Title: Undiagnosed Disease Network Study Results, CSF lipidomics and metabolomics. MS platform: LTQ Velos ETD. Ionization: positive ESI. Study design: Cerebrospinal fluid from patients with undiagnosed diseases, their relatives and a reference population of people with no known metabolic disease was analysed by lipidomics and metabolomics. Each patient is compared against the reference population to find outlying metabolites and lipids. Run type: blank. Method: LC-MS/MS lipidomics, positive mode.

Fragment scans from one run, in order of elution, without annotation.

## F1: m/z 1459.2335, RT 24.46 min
MZ | Rel. Int.
--- | ---
1159.9860 | 5.7
1233.0625 | 4.1
1234.0087 | 10.1
1247.1044 | 5.0
1248.1041 | 15.4
1262.1609 | 8.8
1321.1904 | 12.0
1322.0535 | 33.0
1334.9979 | 18.1
1336.0764 | 100.0
1351.4259 | 19.5
1352.1138 | 40.3
1409.4014 | 8.5
1410.1105 | 36.8
1423.4041 | 12.0
1424.1387 | 37.1
1425.4017 | 5.7
1426.1083 | 13.4
1441.8975 | 19.3
1442.5421 | 3.1

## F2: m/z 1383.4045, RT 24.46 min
MZ | Rel. Int.
--- | ---
281.2287 | 12.3
327.0732 | 5.4
341.0723 | 10.3
342.0903 | 14.1
355.1127 | 61.5
356.2434 | 28.3
357.3325 | 6.2
415.0492 | 13.6
429.2673 | 25.1
430.1408 | 14.8
431.1153 | 18.0
503.1885 | 38.8
504.3528 | 26.0
505.0248 | 6.7
518.9298 | 13.0
577.3454 | 8.9
579.0947 | 8.3
650.3369 | 13.6
725.4189 | 19.4
893.3591 | 11.8
1005.9948 | 11.3
1032.9460 | 10.9
1097.3207 | 10.0
1183.0198 | 26.8
1220.4526 | 7.8
1233.2898 | 6.5
1235.0648 | 10.6
1261.2465 | 7.2
1294.9235 | 6.0
1295.9779 | 40.1
1299.6512 | 5.5
1334.6139 | 33.5
1335.3558 | 100.0
1348.1785 | 17.9
1349.5660 | 31.7
1366.2817 | 17.0

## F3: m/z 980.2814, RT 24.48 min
MZ | Rel. Int.
--- | ---
147.0663 | 19.3
149.0455 | 66.6
167.0561 | 9.4
207.0333 | 16.3
209.0127 | 4.5
221.0853 | 89.6
225.0439 | 52.1
239.0961 | 26.4
266.9999 | 14.9
281.0524 | 100.0
285.0109 | 28.3
295.1043 | 5.4
299.0629 | 68.8
324.9879 | 4.5
326.9673 | 11.5
341.0192 | 91.0
344.9779 | 15.7
355.0714 | 88.5
359.0302 | 64.2
400.9861 | 17.2
415.0386 | 43.4
418.9964 | 4.7
429.0906 | 23.5
475.0055 | 8.5

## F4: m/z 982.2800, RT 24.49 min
MZ | Rel. Int.
--- | ---
147.0661 | 24.7
149.0454 | 87.6
167.0560 | 9.7
207.0328 | 20.1
221.0851 | 100.0
222.0855 | 23.4
223.0819 | 12.8
225.0438 | 56.4
226.0437 | 14.1
239.0960 | 30.1
266.9999 | 15.1
281.0522 | 98.9
282.0527 | 31.9
283.0497 | 21.7
285.0107 | 29.7
286.0097 | 8.8
299.0627 | 66.4
300.0632 | 22.0
301.0599 | 12.3
326.9649 | 10.7
341.0190 | 80.2
342.0189 | 35.6
343.0173 | 28.8
344.9765 | 11.6
355.0711 | 71.5
356.0718 | 30.7
357.0691 | 27.5
359.0299 | 56.1
360.0304 | 22.9
361.0280 | 22.8
400.9849 | 10.9
415.0382 | 27.7
416.0392 | 19.1
417.0363 | 17.5
429.0900 | 17.6
430.0896 | 9.1

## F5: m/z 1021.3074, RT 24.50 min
MZ | Rel. Int.
--- | ---
576.9874 | 38.7
683.5435 | 17.1
707.7388 | 42.7
722.7440 | 16.2
850.9349 | 38.3
859.7332 | 71.3
871.3210 | 23.9
871.9629 | 37.9
889.5190 | 49.2
892.7169 | 32.3
905.0364 | 9.7
919.9299 | 21.8
937.1178 | 24.5
960.8680 | 55.9
963.7213 | 15.7
984.9358 | 57.7
985.5486 | 21.4
987.0284 | 64.2
992.7587 | 23.9
997.8275 | 100.0
1001.4382 | 96.2
1002.8671 | 15.7
1004.7969 | 31.4

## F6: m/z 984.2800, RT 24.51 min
MZ | Rel. Int.
--- | ---
147.0663 | 22.4
149.0456 | 100.0
150.0444 | 14.9
151.0424 | 24.2
167.0561 | 19.4
207.0333 | 19.4
221.0855 | 94.3
222.0858 | 29.6
223.0819 | 39.8
225.0442 | 51.2
226.0439 | 20.0
227.0403 | 25.2
239.0960 | 30.3
281.0527 | 90.5
282.0525 | 46.8
283.0491 | 60.2
284.0499 | 15.8
285.0106 | 23.8
287.0066 | 14.8
299.0631 | 55.8
300.0632 | 39.2
301.0607 | 45.8
341.0194 | 58.6
342.0195 | 46.5
343.0175 | 69.2
344.0191 | 16.9
355.0722 | 57.2
356.0713 | 56.8
357.0699 | 56.5
359.0313 | 40.9
360.0312 | 38.4
361.0276 | 44.8
415.0391 | 17.4
416.0400 | 17.6
417.0374 | 29.6
431.0883 | 17.9

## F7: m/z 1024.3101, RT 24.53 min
MZ | Rel. Int.
--- | ---
360.3703 | 56.2
371.0891 | 11.6
444.4290 | 26.2
495.4906 | 100.0
503.3459 | 35.9
504.3195 | 52.8
584.5073 | 39.1
692.5928 | 58.7
725.4151 | 12.9
882.0056 | 51.6
894.1880 | 73.8
963.2316 | 26.5
964.3799 | 11.7
999.6861 | 14.9
1021.7633 | 28.7

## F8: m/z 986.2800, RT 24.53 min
MZ | Rel. Int.
--- | ---
266.9722 | 8.0
269.0554 | 10.1
281.0506 | 42.2
282.0612 | 43.2
283.0681 | 60.5
284.0553 | 27.4
285.0081 | 18.5
299.0618 | 10.1
300.0690 | 9.5
301.0252 | 11.8
341.0749 | 11.9
342.0046 | 13.3
343.0181 | 23.8
344.0219 | 13.9
345.0029 | 9.7
355.1048 | 24.7
356.0715 | 27.8
357.0770 | 47.3
358.0305 | 28.0
359.0494 | 21.4
360.0629 | 8.8
417.0478 | 7.0
429.1044 | 38.7
430.0885 | 55.9
431.1064 | 100.0
432.1020 | 84.9
433.0684 | 55.4
434.0660 | 20.5
503.1722 | 19.6
504.1310 | 37.3
505.1138 | 77.6
506.0941 | 80.3
507.1132 | 67.2
508.1122 | 30.5
968.2084 | 45.6
969.3135 | 18.6

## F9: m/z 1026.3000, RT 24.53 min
MZ | Rel. Int.
--- | ---
267.1730 | 56.1
282.9547 | 22.1
341.0907 | 40.1
356.1358 | 21.5
393.1418 | 15.0
429.1091 | 18.8
430.2273 | 63.0
434.0822 | 30.0
461.1016 | 38.4
503.5355 | 15.4
504.8761 | 19.9
615.2559 | 17.7
692.6013 | 51.7
726.8663 | 9.3
742.5895 | 34.5
745.1288 | 37.0
755.4502 | 33.3
775.5406 | 24.7
841.7725 | 47.2
849.0867 | 20.9
856.1833 | 30.4
923.7640 | 8.6
937.0190 | 64.9
938.8506 | 100.0
942.0362 | 33.5
950.4800 | 39.0
966.1744 | 40.1
977.1725 | 21.7
980.1182 | 33.5
982.9191 | 54.9
984.0230 | 10.9
988.7772 | 18.8
1001.0068 | 25.3
1008.7832 | 57.9
1010.8596 | 17.8
1022.6166 | 24.4

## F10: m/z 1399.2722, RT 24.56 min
MZ | Rel. Int.
--- | ---
1100.2220 | 3.7
1101.1060 | 4.0
1115.2521 | 5.0
1174.5017 | 4.7
1175.1968 | 7.8
1188.1586 | 6.4
1189.1846 | 15.1
1203.1432 | 3.8
1263.0043 | 34.4
1275.4545 | 7.1
1276.6691 | 46.0
1277.3798 | 100.0
1292.1562 | 12.5
1293.2402 | 50.3
1311.9929 | 6.0
1350.3940 | 9.3
1351.2987 | 33.2
1364.4685 | 5.8
1365.2515 | 32.3
1366.5312 | 6.0
1367.1448 | 17.1
1382.8160 | 10.3
1383.4625 | 9.0

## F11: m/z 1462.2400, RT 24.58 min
MZ | Rel. Int.
--- | ---
1237.0006 | 3.4
1250.2957 | 7.1
1251.1902 | 15.4
1263.4248 | 5.4
1264.3240 | 6.6
1265.2289 | 12.6
1324.1816 | 5.1
1325.1121 | 16.9
1337.2030 | 9.9
1338.3518 | 31.8
1339.1831 | 100.0
1354.3760 | 10.1
1355.1144 | 27.5
1412.5387 | 9.3
1413.2205 | 14.4
1426.0704 | 6.9
1427.1655 | 71.7
1428.5271 | 6.5
1429.2361 | 7.6
1444.1000 | 5.0
1445.2679 | 18.3

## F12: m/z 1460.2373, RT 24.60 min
MZ | Rel. Int.
--- | ---
1162.1097 | 3.4
1236.0450 | 6.7
1249.1832 | 7.3
1250.1323 | 14.6
1263.3348 | 3.2
1264.1368 | 18.6
1323.3010 | 10.0
1324.1411 | 19.4
1336.2515 | 9.1
1337.3618 | 38.8
1338.1123 | 100.0
1352.5331 | 5.8
1353.5337 | 23.4
1354.1796 | 26.1
1411.5126 | 10.3
1412.2622 | 21.9
1424.7323 | 4.6
1426.0570 | 58.5
1427.2928 | 5.5
1428.1683 | 12.3
1443.6517 | 8.3
1444.2529 | 19.2

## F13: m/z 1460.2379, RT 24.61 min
MZ | Rel. Int.
--- | ---
1175.0659 | 4.0
1235.0852 | 6.1
1248.1102 | 3.6
1249.0985 | 22.9
1262.1741 | 4.9
1263.1251 | 14.3
1322.3336 | 5.5
1323.1968 | 24.4
1335.1747 | 6.7
1336.5358 | 59.2
1337.1907 | 100.0
1351.2997 | 3.1
1352.3811 | 12.7
1353.1752 | 41.4
1410.0182 | 6.6
1411.0637 | 34.6
1423.9751 | 11.6
1425.1367 | 71.8
1426.6232 | 4.9
1427.2899 | 14.6
1442.1768 | 5.1
1443.1262 | 23.8

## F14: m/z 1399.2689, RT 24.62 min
MZ | Rel. Int.
--- | ---
1100.1843 | 7.2
1114.3339 | 3.6
1174.0940 | 8.7
1187.1774 | 7.1
1188.1106 | 18.7
1261.4172 | 4.6
1262.1926 | 18.5
1274.6906 | 6.5
1275.4967 | 24.1
1276.2074 | 100.0
1291.2816 | 10.9
1292.1580 | 36.3
1311.1537 | 3.6
1350.1516 | 27.0
1363.4296 | 6.7
1364.3239 | 22.9
1366.3431 | 6.6
1381.6256 | 3.1
1382.2373 | 7.0

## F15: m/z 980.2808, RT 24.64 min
MZ | Rel. Int.
--- | ---
147.0662 | 20.0
149.0455 | 65.7
167.0560 | 9.1
207.0334 | 18.8
209.0123 | 3.6
221.0852 | 87.1
225.0439 | 48.0
239.0959 | 24.6
266.9999 | 16.5
281.0524 | 100.0
285.0109 | 26.5
295.1049 | 5.5
299.0629 | 66.7
324.9888 | 5.3
326.9680 | 11.4
341.0192 | 89.5
344.9780 | 15.9
355.0714 | 85.1
359.0300 | 64.9
400.9866 | 16.3
415.0387 | 41.5
418.9955 | 4.2
429.0905 | 21.1
475.0056 | 7.3

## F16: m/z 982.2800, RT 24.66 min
MZ | Rel. Int.
--- | ---
147.0662 | 21.0
149.0455 | 82.5
167.0559 | 16.0
207.0328 | 12.7
221.0854 | 94.4
222.0865 | 15.8
223.0805 | 13.9
225.0440 | 50.7
226.0439 | 9.4
239.0962 | 19.2
267.0016 | 12.1
281.0523 | 100.0
282.0530 | 20.3
283.0489 | 16.8
285.0112 | 24.5
287.0095 | 7.9
299.0627 | 63.9
300.0636 | 21.9
301.0617 | 8.6
326.9648 | 12.9
341.0192 | 70.6
342.0191 | 28.9
343.0162 | 29.5
344.9793 | 8.2
355.0712 | 62.6
356.0714 | 25.6
357.0691 | 26.1
359.0300 | 46.2
360.0296 | 26.4
361.0274 | 23.2
400.9869 | 10.5
415.0392 | 33.2
416.0378 | 10.4
417.0350 | 10.8
429.0913 | 13.2
430.0916 | 7.1

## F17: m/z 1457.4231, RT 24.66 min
MZ | Rel. Int.
--- | ---
324.9872 | 6.2
341.1360 | 9.2
342.0936 | 6.3
355.1177 | 34.6
356.1230 | 17.6
370.0342 | 3.2
371.1507 | 3.3
429.1663 | 49.0
430.1327 | 20.4
445.2380 | 5.3
446.2262 | 3.8
503.1618 | 33.4
504.1533 | 22.7
520.2159 | 3.3
577.0942 | 4.1
578.2133 | 5.1
651.2125 | 3.5
740.6977 | 3.8
873.2667 | 3.6
948.3167 | 3.8
1095.7354 | 4.2
1170.4332 | 3.3
1389.1199 | 3.2
1391.1560 | 5.0
1392.3722 | 4.8
1405.9346 | 5.7
1406.6974 | 19.2
1407.4321 | 42.3
1408.2759 | 100.0
1408.8867 | 4.8
1422.0576 | 24.2

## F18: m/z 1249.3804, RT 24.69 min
MZ | Rel. Int.
--- | ---
149.0466 | 7.0
163.0623 | 6.2
165.0173 | 4.9
169.9830 | 5.2
207.0305 | 5.2
215.9764 | 5.6
223.0631 | 7.5
237.0801 | 100.0
238.0803 | 19.5
239.0780 | 12.8
245.3002 | 5.1
255.0832 | 5.5
273.0124 | 5.2
377.9031 | 4.5
488.4588 | 6.2
528.6876 | 5.0
620.5675 | 4.8
673.8728 | 5.0
700.8481 | 5.5
807.5905 | 6.0
868.4349 | 4.7
906.6151 | 6.7

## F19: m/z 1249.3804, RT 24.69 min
MZ | Rel. Int.
--- | ---
90.8973 | 3.8
149.0442 | 6.3
163.0614 | 6.1
219.8208 | 3.8
221.0855 | 6.4
223.0638 | 11.0
237.0802 | 100.0
238.0805 | 12.6
383.2025 | 3.8
559.8562 | 3.9
590.9462 | 3.9
594.4953 | 4.0
1063.2080 | 4.3
1093.6105 | 4.5

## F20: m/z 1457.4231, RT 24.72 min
MZ | Rel. Int.
--- | ---
341.2207 | 10.8
343.1451 | 8.0
355.0846 | 34.9
356.1256 | 14.5
357.1924 | 22.3
371.1397 | 12.6
429.1618 | 51.0
430.2045 | 27.2
431.1328 | 13.8
445.3715 | 6.1
503.3182 | 13.2
504.1519 | 11.6
505.1436 | 14.9
652.3342 | 5.8
1170.8035 | 9.6
1247.3274 | 5.0
1248.3038 | 6.1
1261.4889 | 4.8
1262.2819 | 8.4
1282.0078 | 4.5
1322.1283 | 8.9
1335.5643 | 26.1
1336.3361 | 37.8
1337.0474 | 5.4
1351.5900 | 12.3
1352.2732 | 67.5
1391.8801 | 5.9
1394.3247 | 5.5
1408.8638 | 45.4
1409.7023 | 100.0
1410.3495 | 91.2
1423.1377 | 16.5
1424.3037 | 59.0
1426.3414 | 5.9
1441.6189 | 6.9
1442.3481 | 14.3

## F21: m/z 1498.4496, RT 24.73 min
MZ | Rel. Int.
--- | ---
1186.6393 | 18.0
1234.1938 | 11.3
1322.4880 | 25.3
1348.6489 | 16.5
1409.9998 | 10.8
1436.9343 | 19.5
1437.7896 | 100.0
1444.7592 | 6.3
1447.4290 | 9.1
1450.1335 | 15.8
1451.0469 | 9.7
1480.4163 | 8.2

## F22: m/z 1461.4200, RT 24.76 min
MZ | Rel. Int.
--- | ---
343.2210 | 3.8
355.2406 | 5.2
357.1171 | 6.7
359.1080 | 12.8
371.2310 | 3.6
429.3383 | 8.3
430.3590 | 7.5
431.2594 | 6.9
432.2521 | 7.6
445.0036 | 4.4
503.1408 | 9.2
504.1107 | 4.0
506.2325 | 5.2
844.9071 | 3.4
1041.0781 | 3.5
1099.4124 | 4.0
1172.8597 | 3.4
1249.6371 | 8.9
1250.5001 | 11.6
1264.1495 | 7.5
1324.3549 | 4.0
1337.3457 | 26.3
1338.2351 | 100.0
1339.1980 | 3.7
1352.9218 | 17.5
1353.8269 | 43.9
1354.4485 | 51.1
1355.8422 | 3.9
1377.2168 | 3.9
1410.6084 | 22.1
1411.7874 | 33.3
1412.4672 | 44.4
1426.2983 | 29.6
1428.1019 | 10.5
1444.1565 | 14.4

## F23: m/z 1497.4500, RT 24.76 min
MZ | Rel. Int.
--- | ---
529.1995 | 31.3
536.0879 | 19.7
1110.0176 | 11.4
1129.2499 | 16.0
1163.2034 | 11.2
1212.6561 | 13.6
1215.1304 | 12.4
1247.0392 | 100.0
1255.4358 | 20.4
1284.0079 | 18.3
1309.3579 | 10.9
1320.9640 | 65.2
1334.2091 | 13.9
1335.3815 | 18.8
1357.2294 | 31.3
1359.5947 | 22.3
1376.7140 | 13.7
1381.2391 | 16.2
1394.3989 | 18.0
1407.0179 | 49.1
1408.2710 | 25.9
1409.3103 | 66.6
1411.8368 | 12.5
1434.4169 | 35.0
1437.3641 | 19.6
1438.8450 | 18.4
1446.2389 | 16.9
1448.1650 | 11.2
1450.0936 | 61.7
1451.3634 | 19.7
1452.2789 | 30.9
1453.2815 | 16.6
1478.3203 | 27.2
1479.2754 | 15.4
1480.0686 | 37.2
1488.7802 | 28.4

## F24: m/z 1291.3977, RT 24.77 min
MZ | Rel. Int.
--- | ---
267.0352 | 8.4
281.0653 | 12.3
325.0287 | 27.8
341.0827 | 46.4
355.0475 | 90.1
359.0457 | 11.1
369.0714 | 3.5
371.0776 | 92.3
415.2282 | 3.6
429.0414 | 100.0
445.0891 | 75.3
503.0880 | 33.0
519.1141 | 19.2
577.3162 | 3.9
593.2581 | 5.0
667.0400 | 5.9
815.3335 | 3.5
947.5640 | 3.1
963.3690 | 3.6
1022.9084 | 3.7
1040.3776 | 4.0
1041.2532 | 3.8
1100.2371 | 8.5
1187.5272 | 7.1
1188.3688 | 4.4
1202.4495 | 3.2
1204.4989 | 6.7
1207.4377 | 4.8
1214.8634 | 6.4
1273.8115 | 10.5
1274.9100 | 4.9
1276.4417 | 10.3
1280.0344 | 3.3

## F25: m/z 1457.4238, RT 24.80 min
MZ | Rel. Int.
--- | ---
340.9946 | 4.5
355.1276 | 14.8
356.1148 | 7.2
359.2578 | 5.0
371.0546 | 3.1
429.1124 | 31.6
430.1981 | 13.1
431.1049 | 14.2
503.1194 | 15.5
504.1840 | 8.4
505.1444 | 8.5
801.2145 | 6.0
1052.4399 | 3.4
1066.3831 | 3.1
1145.8376 | 4.6
1159.2424 | 4.3
1170.6125 | 7.9
1247.1566 | 4.4
1261.1841 | 8.6
1272.9999 | 4.1
1335.0969 | 83.1
1335.7446 | 5.0
1350.0737 | 6.3
1351.0295 | 48.6
1370.0140 | 11.4
1392.8007 | 3.4
1406.6010 | 5.5
1407.5452 | 9.9
1408.4421 | 38.3
1409.3679 | 100.0
1419.4620 | 5.8
1420.9629 | 3.3
1421.8436 | 3.7
1423.3390 | 36.7
1424.8842 | 10.9
1441.3673 | 13.9

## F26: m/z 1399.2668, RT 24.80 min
MZ | Rel. Int.
--- | ---
1101.1768 | 3.2
1175.0352 | 9.5
1187.2184 | 4.3
1188.3582 | 7.1
1189.2118 | 13.8
1203.1249 | 4.2
1262.5262 | 3.5
1263.3075 | 10.2
1275.3773 | 5.4
1276.4834 | 30.7
1277.1847 | 100.0
1291.0460 | 3.7
1292.5939 | 24.8
1293.2362 | 29.2
1351.2313 | 21.5
1365.1470 | 21.8
1366.6071 | 4.6
1367.3315 | 3.5
1382.5515 | 4.2
1383.3411 | 3.8

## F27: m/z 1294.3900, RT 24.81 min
MZ | Rel. Int.
--- | ---
281.1673 | 12.8
325.0937 | 10.4
327.1243 | 11.0
341.0693 | 45.8
342.0512 | 30.7
343.0387 | 18.8
355.0257 | 77.6
356.0001 | 43.8
357.0281 | 27.6
359.0161 | 9.3
371.1458 | 91.6
372.4364 | 28.7
373.0879 | 24.6
416.1744 | 12.1
429.1417 | 51.0
430.1265 | 54.7
431.0230 | 32.7
445.0499 | 100.0
446.0396 | 28.5
447.2883 | 32.2
503.2101 | 10.9
504.3606 | 25.9
505.1622 | 10.9
519.1646 | 17.4
520.1605 | 11.2
521.3099 | 13.5
577.1292 | 10.8
593.2101 | 14.9
1041.9746 | 14.3
1073.0242 | 14.2
1206.0792 | 21.1
1209.4683 | 15.5
1238.1962 | 17.1
1263.4733 | 14.7
1278.1848 | 52.5
1294.4025 | 90.6

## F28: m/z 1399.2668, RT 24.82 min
MZ | Rel. Int.
--- | ---
1100.1255 | 5.0
1174.1718 | 4.3
1187.1879 | 3.6
1188.2450 | 15.2
1261.4484 | 3.1
1262.2938 | 10.3
1275.3262 | 23.1
1276.2251 | 100.0
1291.6194 | 16.7
1292.2826 | 29.0
1311.1534 | 9.1
1350.1621 | 17.2
1363.6338 | 4.2
1364.3015 | 16.7
1366.2928 | 7.7
1382.2043 | 5.1

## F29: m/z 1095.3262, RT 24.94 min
MZ | Rel. Int.
--- | ---
764.3339 | 64.0
1047.7802 | 37.1
1056.7390 | 50.7
1063.7094 | 21.1
1066.4619 | 71.2
1074.8992 | 100.0
1077.1315 | 18.7
1077.8857 | 51.6
1079.9613 | 56.2

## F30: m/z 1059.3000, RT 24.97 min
MZ | Rel. Int.
--- | ---
267.0081 | 10.7
267.9302 | 8.8
268.9838 | 11.0
281.0325 | 35.1
282.0358 | 25.2
282.9823 | 33.8
284.0414 | 12.3
285.0632 | 9.1
299.0461 | 7.9
300.0162 | 8.1
301.0129 | 8.0
340.9498 | 11.3
342.1026 | 9.0
343.0256 | 18.1
343.9816 | 6.9
355.0555 | 66.1
356.0495 | 80.4
357.0428 | 100.0
358.0601 | 62.0
359.0486 | 28.1
360.1050 | 9.9
429.0500 | 27.1
430.0804 | 30.4
431.0869 | 50.0
432.0453 | 37.7
433.1297 | 17.9
434.0545 | 7.2
503.1061 | 13.1
504.1235 | 22.7
505.1060 | 42.3
506.0700 | 41.3
507.0731 | 21.8
508.0869 | 8.8
580.1032 | 8.8
1041.2146 | 11.6
1042.1825 | 63.5

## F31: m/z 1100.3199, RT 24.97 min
MZ | Rel. Int.
--- | ---
355.0375 | 40.6
429.1940 | 10.9
755.4341 | 31.3
790.1221 | 23.7
829.0672 | 19.5
863.2902 | 39.0
1012.4326 | 18.5
1040.5209 | 30.7
1043.0924 | 21.9
1051.6069 | 11.3
1052.7828 | 30.0
1060.2670 | 67.8
1060.9366 | 19.1
1066.4948 | 13.6
1070.6187 | 47.9
1071.9241 | 13.0
1075.4636 | 100.0
1076.2103 | 37.9
1078.0623 | 40.0
1082.0704 | 15.4
1095.7839 | 54.7

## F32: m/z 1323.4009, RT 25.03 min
MZ | Rel. Int.
--- | ---
163.0602 | 5.3
207.0689 | 5.3
223.0641 | 12.1
225.0435 | 3.4
237.0802 | 100.0
238.0816 | 14.7
281.0509 | 4.3
311.0973 | 4.8

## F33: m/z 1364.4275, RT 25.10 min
MZ | Rel. Int.
--- | ---
355.2319 | 18.8
786.5824 | 14.8
899.1439 | 54.3
942.9480 | 63.8
1005.7788 | 31.0
1064.1049 | 42.3
1107.2463 | 84.6
1115.0475 | 20.4
1116.9701 | 68.0
1165.0277 | 69.7
1173.2286 | 72.1
1181.8754 | 75.5
1189.1937 | 71.7
1195.5459 | 16.1
1203.3792 | 24.2
1263.8359 | 65.2
1277.3329 | 59.8
1306.0833 | 84.5
1307.9807 | 100.0
1312.2363 | 83.2
1320.6378 | 54.6
1327.8367 | 17.0
1341.5498 | 15.0
1347.1342 | 56.3
1347.8164 | 19.3
1349.4365 | 29.4

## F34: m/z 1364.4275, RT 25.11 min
MZ | Rel. Int.
--- | ---
379.1159 | 14.9
402.2670 | 9.4
756.6957 | 31.3
998.3828 | 8.5
1114.0199 | 20.9
1178.1195 | 6.4
1188.2510 | 32.9
1197.8329 | 13.3
1198.8042 | 16.6
1202.2833 | 18.3
1218.3025 | 35.6
1262.1981 | 21.2
1275.4178 | 9.6
1278.7041 | 8.5
1300.5686 | 19.4
1301.9677 | 27.4
1302.9586 | 48.7
1306.9302 | 10.2
1317.7009 | 21.1
1320.6488 | 24.0
1328.3781 | 28.2
1336.4675 | 35.1
1338.7313 | 10.4
1346.1871 | 100.0
1346.8350 | 66.0
1354.9813 | 16.5

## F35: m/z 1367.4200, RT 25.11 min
MZ | Rel. Int.
--- | ---
281.0625 | 13.2
282.1393 | 7.0
325.9749 | 4.9
327.1516 | 5.4
327.9797 | 8.1
341.1610 | 42.5
342.1555 | 9.9
355.1871 | 74.3
356.0747 | 8.8
358.9999 | 5.8
371.0520 | 100.0
372.1570 | 18.8
415.2847 | 4.7
429.0595 | 73.7
430.1174 | 44.8
445.1138 | 72.1
446.2370 | 37.3
470.2271 | 4.5
503.1448 | 49.6
504.1221 | 16.7
519.0923 | 8.4
520.1567 | 17.1
593.1980 | 4.7
888.2577 | 6.2
1038.0975 | 3.8
1190.2527 | 6.1
1217.2186 | 6.4
1260.4622 | 17.9
1263.4366 | 5.3
1278.7399 | 11.8
1279.3575 | 14.7
1286.0343 | 5.6
1307.9121 | 7.5
1309.6935 | 3.8
1316.2965 | 7.5
1350.4375 | 6.1

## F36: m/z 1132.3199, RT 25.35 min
MZ | Rel. Int.
--- | ---
266.9848 | 10.9
267.9924 | 6.8
269.0017 | 8.0
269.9603 | 4.7
281.0370 | 29.2
282.0670 | 10.6
283.0333 | 18.3
285.0567 | 6.8
299.1102 | 11.8
300.1936 | 4.4
301.0337 | 4.1
326.9858 | 8.7
341.1558 | 24.3
342.0244 | 15.9
343.0098 | 22.4
344.0658 | 5.1
355.0579 | 87.3
356.0551 | 65.7
357.0550 | 72.7
358.0373 | 28.1
359.0831 | 9.0
429.0753 | 64.6
430.0569 | 75.2
431.0593 | 100.0
432.1085 | 37.6
433.1194 | 16.7
503.1807 | 14.9
504.0860 | 15.1
505.0927 | 34.4
506.1089 | 12.4
507.2169 | 10.7
579.0843 | 6.2
580.0968 | 4.8
1099.3179 | 7.5
1114.2933 | 12.2
1115.2717 | 49.9

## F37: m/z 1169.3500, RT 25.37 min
MZ | Rel. Int.
--- | ---
309.2539 | 14.2
384.3289 | 16.7
1078.7974 | 57.3
1117.7926 | 100.0
1123.4595 | 25.3
1151.0916 | 58.1
1164.7534 | 86.7

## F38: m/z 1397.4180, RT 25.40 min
MZ | Rel. Int.
--- | ---
108.9400 | 4.2
113.9031 | 3.8
145.9548 | 3.5
152.9572 | 4.1
160.1999 | 4.0
207.0699 | 11.3
223.0644 | 11.8
225.0457 | 4.3
227.2877 | 4.5
237.0801 | 100.0
238.0806 | 18.2
239.0782 | 10.9
274.6964 | 4.3
311.0999 | 5.7
315.9410 | 4.2
337.7271 | 4.4
590.3416 | 4.1
662.1245 | 3.9
685.5731 | 5.0
814.3862 | 4.4
1099.8662 | 3.9
1110.8284 | 4.4
1318.5786 | 5.4

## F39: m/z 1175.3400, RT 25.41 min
MZ | Rel. Int.
--- | ---
475.2432 | 54.2
489.1938 | 26.5
819.1727 | 22.7
953.3301 | 43.2
1011.1340 | 34.7
1013.5626 | 47.9
1043.9464 | 35.1
1100.6772 | 49.3
1102.9578 | 6.2
1114.9290 | 100.0
1126.5125 | 20.1
1145.6628 | 8.8
1154.6011 | 21.2
1157.1010 | 25.2

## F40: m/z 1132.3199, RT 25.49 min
MZ | Rel. Int.
--- | ---
266.9266 | 14.0
267.9764 | 7.9
269.0509 | 9.3
281.1021 | 25.6
282.1484 | 30.7
283.0266 | 41.0
284.1942 | 9.2
325.2034 | 7.6
327.0798 | 17.2
341.0735 | 35.8
342.1736 | 17.6
343.1675 | 33.5
344.0453 | 7.3
345.1916 | 6.5
355.0458 | 81.4
356.1336 | 72.0
357.0629 | 91.5
357.9729 | 7.6
359.1505 | 17.5
416.0787 | 7.3
429.0910 | 61.5
430.0809 | 86.5
431.0484 | 100.0
432.1151 | 32.8
433.1651 | 30.7
503.2401 | 21.6
504.3508 | 21.3
505.1084 | 38.4
506.2947 | 19.8
507.1514 | 15.5
653.3045 | 7.4
1098.8512 | 7.3
1099.4749 | 17.4
1113.9983 | 13.1
1115.3433 | 51.2
1127.6101 | 7.8
